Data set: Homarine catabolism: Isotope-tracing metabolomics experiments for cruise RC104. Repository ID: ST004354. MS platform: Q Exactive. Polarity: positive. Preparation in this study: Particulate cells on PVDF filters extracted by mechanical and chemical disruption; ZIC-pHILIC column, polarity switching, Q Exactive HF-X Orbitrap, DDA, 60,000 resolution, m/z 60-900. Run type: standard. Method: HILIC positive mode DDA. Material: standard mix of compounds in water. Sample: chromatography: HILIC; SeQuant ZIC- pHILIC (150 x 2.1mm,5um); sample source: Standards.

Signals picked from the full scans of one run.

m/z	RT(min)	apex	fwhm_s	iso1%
200.0341	19.03	9.0e3	36	-
374.9617	19.03	8.4e3	11	-
99.0921	19.03	6.7e3	10	-
164.0533	19.05	2.6e4	27	-
136.9708	19.05	1.1e4	95	-
74.0930	19.05	1.0e4	29	-
72.0775	19.05	9.1e3	26	-
164.1056	19.05	9.1e3	40	-
200.0446	19.05	8.5e3	56	-
178.1225	19.05	8.2e3	18	-
149.1172	19.05	7.8e3	23	-
285.9884	19.08	1.3e4	25	-
186.0541	19.08	1.1e4	85	-
161.0500	19.08	8.4e3	33	-
97.0013	19.08	7.7e3	8	-
101.0349	19.08	7.4e3	19	-
165.0302	19.08	6.6e3	19	-
144.0309	19.10	1.1e4	29	-
97.0845	19.10	9.6e3	46	-
126.0203	19.10	9.6e3	32	-
409.9840	19.12	1.1e4	25	-
83.0393	19.12	1.1e4	23	-
227.0623	19.12	9.2e3	18	-
138.9688	19.12	8.8e3	6	-
185.0574	19.12	7.6e3	18	-
123.3937	19.15	1.4e4	15	-
518.8919	19.15	1.1e4	7	-
500.9473	19.15	9.4e3	7	-
230.0843	19.15	8.1e3	15	-
142.0479	19.17	2.0e4	30	-
99.9709	19.17	1.0e4	25	-
199.0126	19.17	9.4e3	11	-
164.0336	19.17	7.6e3	12	-
512.8946	19.19	1.2e4	101	-
415.9812	19.19	1.1e4	90	-
142.0030	19.19	9.5e3	15	-
104.1073	19.19	9.0e3	78	-
83.5364	19.21	2.5e4	16	-
215.0890	19.21	2.4e4	124	-
319.1146	19.21	1.5e4	37	-
72.0853	19.21	1.0e4	33	-
202.0396	19.21	9.1e3	26	-
436.3416	19.21	7.5e3	17	-
156.9826	19.24	3.1e4	230	-
74.1011	19.24	1.1e4	33	-
343.2951	19.24	7.5e3	17	-
499.9510	19.26	1.0e4	77	-
254.9654	19.26	9.6e3	16	-
236.9531	19.26	7.6e3	10	-
392.2875	19.26	7.0e3	15	-
73.0785	19.28	1.1e4	79	-
225.9840	19.28	8.4e3	22	-
164.6112	19.28	8.0e3	17	-
125.0469	19.31	1.9e4	25	-
123.3939	19.31	1.8e4	22	-
123.0658	19.31	1.6e4	24	-
138.9687	19.31	8.3e3	14	-
186.1850	19.31	7.7e3	8	-
152.0360	19.31	7.6e3	14	-
88.1126	19.33	1.5e4	153	-
498.9143	19.33	1.3e4	26	-
418.9516	19.33	1.1e4	38	-
83.0657	19.33	8.0e3	29	-
164.0802	19.35	2.8e4	25	-
524.8963	19.35	1.1e4	118	-
294.9787	19.35	8.4e3	29	-
164.0279	19.35	8.4e3	30	-
88.0888	19.35	7.8e3	10	-
97.9978	19.35	6.9e3	13	-
139.0281	19.37	1.5e4	22	-
259.0082	19.37	1.2e4	20	-
186.0164	19.37	8.8e3	12	-
226.1800	19.37	8.0e3	21	-
101.0349	19.37	8.0e3	34	-
143.1542	19.40	1.1e4	29	-
141.0220	19.40	7.9e3	18	-
308.9902	19.42	1.5e4	147	-
225.0372	19.42	8.1e3	32	-
89.0602	19.42	7.9e3	25	-
156.9852	19.42	6.8e3	17	-
500.9477	19.42	6.7e3	10	-
123.1123	19.45	1.6e4	21	-
94.0396	19.45	9.7e3	12	-
226.1588	19.45	8.6e3	7	-
117.1024	19.45	8.0e3	36	-
122.9697	19.45	7.8e3	11	-
123.0249	19.45	7.5e3	11	-
269.9739	19.45	7.4e3	17	-
161.0501	19.45	7.3e3	11	-
162.1276	19.45	7.1e3	25	-
350.0166	19.45	6.8e3	13	-
352.2590	19.47	1.0e4	51	-
228.0188	19.47	9.4e3	52	-
112.0997	19.47	8.6e3	36	-
139.0074	19.49	1.1e4	9	-
172.1159	19.49	9.1e3	23	-
125.1074	19.49	8.4e3	29	-
164.0533	19.52	2.8e4	16	-
72.0775	19.52	9.5e3	17	-
280.0019	19.52	9.3e3	32	-
178.1225	19.52	8.0e3	17	-
101.1077	19.54	1.9e4	18	-
353.9808	19.54	1.0e4	22	-
390.9393	19.54	9.8e3	12	-
74.1013	19.54	8.3e3	9	-
104.0306	19.54	6.9e3	23	-
199.1692	19.56	9.5e3	30	-
470.9374	19.56	8.6e3	10	-
88.0884	19.56	7.3e3	15	-
62.9824	19.56	7.2e3	16	-
642.8866	19.56	7.2e3	23	-
103.0869	19.56	7.0e3	12	-
163.0751	19.56	6.9e3	11	-
244.0235	19.56	6.8e3	8	-
304.9366	19.56	6.6e3	11	-
300.9651	19.58	1.0e4	35	-
122.9131	19.58	7.4e3	14	-
177.0545	19.60	1.9e4	29	-
243.0163	19.60	1.2e4	57	-
626.9097	19.60	1.1e4	19	-
226.0340	19.60	9.7e3	25	-
83.0561	19.60	8.5e3	11	-
216.0053	19.60	8.2e3	18	-
257.1526	19.60	8.0e3	22	-
518.8919	19.60	7.4e3	12	-
468.9048	19.60	7.0e3	11	-
91.0547	19.63	1.2e4	65	-
223.0208	19.63	1.1e4	79	-
74.0930	19.63	1.1e4	19	-
99.0557	19.63	9.3e3	32	-
124.0323	19.63	7.4e3	18	-
500.9474	19.67	1.1e4	22	-
223.0579	19.67	9.7e3	30	-
149.1171	19.67	9.4e3	13	-
392.2870	19.67	9.1e3	12	-
174.9931	19.67	8.1e3	16	-
650.8827	19.67	7.8e3	15	-
160.0227	19.70	1.1e4	114	-
112.0508	19.70	9.9e3	48	-
158.1539	19.70	9.4e3	23	-
237.0008	19.70	9.3e3	60	-
94.5484	19.70	8.2e3	13	-
253.9522	19.70	7.3e3	19	-
399.9684	19.70	6.6e3	12	-
163.5250	19.72	1.1e4	40	-
191.9570	19.72	1.0e4	12	-
280.9986	19.72	8.7e3	18	-
197.9718	19.72	6.8e3	9	-
344.9550	19.74	1.5e4	21	-
454.9602	19.74	1.1e4	48	-
343.2952	19.74	1.0e4	16	-
100.0509	19.74	9.2e3	30	-
519.8885	19.74	7.3e3	7	-
90.0554	19.74	6.9e3	20	-
648.8844	19.76	1.6e4	11	-
100.0397	19.76	1.1e4	10	-
319.1147	19.76	1.1e4	32	-
212.9383	19.76	1.0e4	86	-
358.2007	19.76	9.8e3	26	-
226.0530	19.76	8.9e3	16	-
152.1281	19.76	8.1e3	15	-
213.2823	19.76	6.8e3	18	-
525.8930	19.79	1.1e4	41	-
324.9678	19.79	8.7e3	9	-
88.0890	19.79	8.2e3	19	-
336.1223	19.79	8.1e3	7	-
290.2687	19.79	7.7e3	22	-
65.0118	19.79	7.0e3	15	-
83.5364	19.81	2.7e4	12	-
749.8277	19.81	8.1e3	10	-
227.0623	19.81	7.5e3	23	-
229.9497	19.83	1.4e4	71	-
301.9517	19.83	1.1e4	86	-
126.0204	19.83	9.6e3	16	-
181.9942	19.83	7.9e3	8	-
199.0125	19.83	7.8e3	16	-
470.9379	19.83	7.0e3	5	-
215.0889	19.85	2.5e4	40	-
226.0341	19.85	1.2e4	19	-
91.0295	19.87	1.6e4	45	-
99.9710	19.87	1.3e4	51	-
354.9774	19.87	1.2e4	173	-
95.0859	19.87	1.0e4	19	-
269.9738	19.87	8.9e3	79	-
163.0752	19.87	7.4e3	14	-
115.0589	19.90	2.3e4	27	-
142.0479	19.92	2.1e4	22	-
88.1126	19.92	1.2e4	65	-
123.0660	19.94	1.4e4	37	-
149.0597	19.94	8.0e3	11	-
159.0614	19.97	2.0e4	51	-
123.0654	19.97	1.5e4	101	-
127.0866	19.97	1.5e4	64	-
88.0891	19.97	1.1e4	16	-
153.0327	19.97	7.3e3	11	-
97.0846	19.99	8.5e3	15	-
223.0579	19.99	8.0e3	16	-
109.1015	19.99	7.2e3	10	-
271.9735	19.99	7.2e3	30	-
232.1142	19.99	7.1e3	19	-
154.0049	20.01	1.0e4	44	-
147.0077	20.01	9.7e3	30	-
118.1228	20.01	8.4e3	36	-
97.0013	20.01	8.3e3	27	-
117.1024	20.01	7.9e3	24	-
187.1263	20.01	7.6e3	13	-
111.5410	20.03	1.4e4	32	-
208.0736	20.03	1.0e4	54	-
136.9708	20.03	9.7e3	54	-
178.1225	20.03	8.6e3	16	-
142.1226	20.03	8.2e3	32	-
159.9746	20.03	7.5e3	11	-
73.0785	20.06	1.2e4	63	-
301.9518	20.06	1.0e4	12	-
216.0052	20.06	9.9e3	34	-
226.0239	20.06	9.1e3	65	-
175.1229	20.06	7.9e3	15	-
97.0401	20.08	1.4e4	132	-
280.0019	20.08	1.1e4	30	-
112.0997	20.08	1.0e4	15	-
122.6886	20.10	2.1e4	13	-
163.5250	20.10	1.2e4	30	-
141.0221	20.10	1.1e4	20	-
241.9988	20.10	9.6e3	28	-
140.0167	20.10	9.6e3	66	-
65.0118	20.10	9.5e3	13	-
98.9887	20.10	8.1e3	24	-
201.0206	20.10	7.8e3	6	-
115.0590	20.12	1.9e4	12	-
164.6110	20.12	1.4e4	20	-
409.9840	20.12	1.2e4	45	-
229.0721	20.12	1.1e4	43	-
229.9498	20.12	1.0e4	16	-
225.9840	20.12	1.0e4	34	-
125.1075	20.12	7.9e3	11	-
747.8303	20.12	7.8e3	28	-
77.0392	20.14	1.2e4	43	-
142.0038	20.14	1.0e4	63	-
197.9948	20.14	9.8e3	9	-
642.8870	20.14	8.2e3	24	-
197.9719	20.14	8.0e3	15	-
256.2633	20.14	7.6e3	21	-
339.3448	20.17	1.5e4	24	-
144.0309	20.17	1.2e4	50	-
289.9840	20.17	1.1e4	46	-
164.1057	20.17	8.5e3	63	-
108.0577	20.17	8.0e3	46	-
142.0478	20.19	2.0e4	14	-
158.9860	20.19	1.2e4	129	-
225.0373	20.19	1.1e4	38	-
206.9339	20.19	1.1e4	25	-
103.5524	20.19	1.0e4	10	-
186.1852	20.19	8.6e3	19	-
172.1159	20.19	7.3e3	9	-
90.0554	20.19	7.0e3	14	-
352.2592	20.21	8.7e3	11	-
114.1046	20.23	1.4e4	201	-
158.1539	20.23	1.0e4	14	-
127.0173	20.28	1.1e4	134	-
112.0998	20.28	1.1e4	11	-
186.0542	20.30	1.2e4	76	-
181.1626	20.30	9.6e3	18	-
500.9478	20.30	8.3e3	30	-
105.0743	20.30	8.0e3	13	-
142.0479	20.33	2.3e4	13	-
309.9535	20.33	8.8e3	10	-
375.1159	20.33	8.0e3	24	-
241.0225	20.33	7.9e3	19	-
145.0276	20.35	1.7e4	40	-
603.8933	20.35	1.0e4	7	-
100.0398	20.35	9.3e3	14	-
257.1527	20.35	8.4e3	8	-
158.0316	20.35	7.9e3	14	-
245.0197	20.35	7.6e3	22	-
88.0890	20.37	1.1e4	11	-
202.0398	20.37	1.0e4	43	-
353.9808	20.37	8.4e3	55	-
226.1801	20.37	7.6e3	13	-
240.9855	20.37	6.7e3	21	-
236.9531	20.40	1.0e4	38	-
164.0279	20.40	9.6e3	146	-
209.0701	20.40	7.9e3	15	-
98.9889	20.40	7.6e3	20	-
187.1263	20.40	7.0e3	16	-
512.8948	20.42	1.1e4	14	-
229.1989	20.42	9.5e3	22	-
418.9516	20.42	8.5e3	27	-
159.0303	20.44	1.5e4	9	-
103.0870	20.44	1.5e4	32	-
286.9854	20.44	1.2e4	148	-
123.0153	20.46	1.6e4	35	-
152.1281	20.46	1.1e4	67	-
343.2952	20.46	1.0e4	27	-
201.0206	20.46	9.1e3	16	-
194.0775	20.46	8.6e3	36	-
88.0890	20.46	7.1e3	13	-
123.3938	20.48	1.7e4	19	-
319.1149	20.48	1.4e4	17	-
390.9394	20.48	1.0e4	11	-
454.9605	20.48	9.4e3	15	-
100.0509	20.48	9.4e3	32	-
470.9380	20.48	8.2e3	34	-
109.0764	20.48	7.1e3	25	-
223.0580	20.51	1.2e4	18	-
164.6113	20.51	1.1e4	23	-
524.8965	20.51	1.1e4	36	-
226.0240	20.51	9.9e3	32	-
179.0637	20.51	7.1e3	15	-
225.9840	20.51	6.8e3	9	-
83.0393	20.53	1.5e4	30	-
138.9688	20.53	1.1e4	58	-
200.0447	20.53	8.4e3	31	-
99.0557	20.53	8.4e3	45	-
186.0165	20.53	7.5e3	13	-
147.0916	20.55	1.1e4	79	-
253.9522	20.57	1.1e4	28	-
182.0279	20.57	9.2e3	16	-
259.0082	20.57	8.5e3	5	-
289.9841	20.59	1.4e4	23	-
227.0624	20.59	8.6e3	9	-
628.9078	20.59	6.9e3	10	-
225.0373	20.62	1.2e4	19	-
240.9856	20.62	9.6e3	30	-
167.0431	20.64	1.9e4	26	-
98.0717	20.64	1.3e4	70	-
229.9498	20.64	1.0e4	44	-
126.0204	20.64	9.7e3	5	-
525.8932	20.64	9.4e3	7	-
117.1024	20.64	8.3e3	51	-
392.2873	20.64	8.3e3	8	-
256.9758	20.64	7.1e3	11	-
123.1123	20.66	1.1e4	26	-
151.1310	20.66	9.8e3	11	-
89.0602	20.69	9.5e3	29	-
153.0505	20.69	9.2e3	23	-
101.0349	20.71	1.3e4	14	-
111.5409	20.71	1.0e4	17	-
199.1693	20.71	9.6e3	22	-
118.1228	20.71	8.0e3	21	-
201.0207	20.71	7.8e3	13	-
319.1143	20.73	1.5e4	20	-
409.9839	20.73	7.7e3	13	-
142.0480	20.76	2.1e4	23	-
91.0295	20.76	1.7e4	63	-
649.8816	20.76	1.2e4	57	-
512.8948	20.76	9.0e3	57	-
122.9132	20.76	7.9e3	12	-
644.8852	20.76	7.9e3	14	-
115.0590	20.78	2.5e4	58	-
415.9813	20.78	1.2e4	81	-
257.1529	20.78	8.6e3	16	-
324.2168	20.78	8.2e3	12	-
271.9736	20.78	8.0e3	13	-
308.9902	20.79	1.3e4	77	-
158.1540	20.79	8.6e3	20	-
74.5312	20.81	1.4e4	26	-
143.1542	20.81	1.2e4	207	-
122.9685	20.81	9.4e3	102	-
178.1226	20.81	8.7e3	55	-
375.1159	20.81	8.2e3	12	-
413.9489	20.81	8.1e3	10	-
128.0707	20.81	7.2e3	17	-
198.1277	20.83	8.0e3	24	-
336.1223	20.83	7.7e3	21	-
352.2591	20.83	6.9e3	19	-
123.3940	20.86	2.0e4	18	-
416.9778	20.86	1.4e4	38	-
163.5250	20.86	1.3e4	18	-
169.0471	20.86	1.3e4	11	-
164.6113	20.86	1.2e4	18	-
230.0844	20.86	9.6e3	14	-
167.0127	20.86	9.4e3	55	-
454.9603	20.86	9.4e3	32	-
370.9907	20.86	7.5e3	11	-
117.0661	20.86	7.4e3	14	-
115.0602	20.88	1.9e4	10	-
313.1431	20.88	1.2e4	58	-
346.9499	20.88	1.1e4	31	-
642.8870	20.93	9.3e3	16	-
100.0397	20.93	8.9e3	41	-
154.0049	20.93	8.5e3	31	-
99.0921	20.93	8.1e3	12	-
73.0654	20.93	8.0e3	12	-
470.9382	20.93	7.9e3	7	-
123.6079	20.93	7.2e3	11	-
240.0141	20.95	1.2e4	35	-
151.1310	20.95	8.7e3	15	-
232.1135	20.95	7.6e3	23	-
280.0018	20.95	7.6e3	18	-
142.0037	20.95	7.0e3	10	-
142.9963	20.95	6.9e3	10	-
132.9659	20.98	1.6e4	48	-
114.1046	20.98	1.2e4	7	-
124.0968	20.98	7.0e3	15	-
268.9771	20.98	6.9e3	14	-
123.0148	21.00	1.6e4	104	-
236.9531	21.00	1.1e4	21	-
256.2631	21.00	8.3e3	8	-
319.1150	21.02	1.2e4	12	-
500.9477	21.02	9.9e3	24	-
